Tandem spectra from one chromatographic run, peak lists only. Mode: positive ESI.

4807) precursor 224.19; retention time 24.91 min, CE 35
strong (>30%): 207.10
medium (5-30%): 208.07 183.00
weak (<5%): 165.12 196.09 179.05 197.07 178.22 215.71 209.93 201.32 192.86 181.12 188.86 160.01 168.00 186.90

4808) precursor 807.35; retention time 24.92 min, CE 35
strong (>30%): 775.26
medium (5-30%): 613.15 757.21 645.18 789.28 652.21 684.10
weak (<5%): 739.27 522.19 731.14 666.12 448.33 771.16 595.33 729.33 490.12

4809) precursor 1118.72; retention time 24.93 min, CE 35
strong (>30%): 607.30 1074.19
medium (5-30%): 891.64 1062.38

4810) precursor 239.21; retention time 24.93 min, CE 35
strong (>30%): 221.10 133.02 89.13 131.04 193.10
medium (5-30%): 119.00 183.07 202.07 159.19 177.19 209.14 203.18 211.06 193.83 195.14 211.90 222.41 127.11 197.35 178.32 198.19 207.89 77.23 112.94 167.91
weak (<5%): 141.06 223.21 153.03

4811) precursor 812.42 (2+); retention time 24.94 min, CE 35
strong (>30%): 737.89 736.99 681.16
medium (5-30%): 680.32 789.29 794.60 1165.58 723.91 666.52 1166.57 1167.48 723.05 803.08 789.96 667.36 681.92 1066.42 1224.48 729.02 1223.56
weak (<5%): 1067.50 1222.55 995.53 1168.52 996.57 1068.54 795.50 738.90

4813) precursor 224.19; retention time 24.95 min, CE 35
strong (>30%): 207.10
medium (5-30%): 183.08 208.16
weak (<5%): 178.04 197.04 189.10 196.15 182.37 168.00 154.11 187.02

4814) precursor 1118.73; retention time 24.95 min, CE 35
strong (>30%): 955.35 728.72
medium (5-30%): 1074.69

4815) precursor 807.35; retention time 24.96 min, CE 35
strong (>30%): 775.23 613.24 757.28
medium (5-30%): 645.13 789.25 652.33 731.35 684.23
weak (<5%): 634.27 595.25 666.18 695.24 627.17 721.26 490.23 622.28 433.02 610.10 651.67 606.99 703.31 771.19 477.00 604.33 385.27 739.21 460.23 572.37

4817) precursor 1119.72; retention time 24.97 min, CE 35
strong (>30%): 503.29 957.46 823.25 778.25 528.71
medium (5-30%): 559.37 891.64

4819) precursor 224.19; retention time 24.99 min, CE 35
strong (>30%): 207.05
weak (<5%): 208.11 183.02

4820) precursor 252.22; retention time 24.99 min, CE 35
strong (>30%): 207.10

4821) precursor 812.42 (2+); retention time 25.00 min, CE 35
strong (>30%): 737.93 737.06 680.72 681.46
medium (5-30%): 789.42 794.66 667.48 1166.59 1165.67 1167.52 666.55 724.02 723.07 1224.52 1066.45 729.02
weak (<5%): 680.03 1067.49 1223.54 1222.56 1068.51 802.88 1164.65 995.48 996.39 793.97 795.49 1168.55

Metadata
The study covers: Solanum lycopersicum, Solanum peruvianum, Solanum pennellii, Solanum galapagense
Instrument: LTQ-FT (Thermo Fisher Scientific)
Run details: tissue: fruit; cultivar: Furikoma; organism: Solanum lycopersicum
Data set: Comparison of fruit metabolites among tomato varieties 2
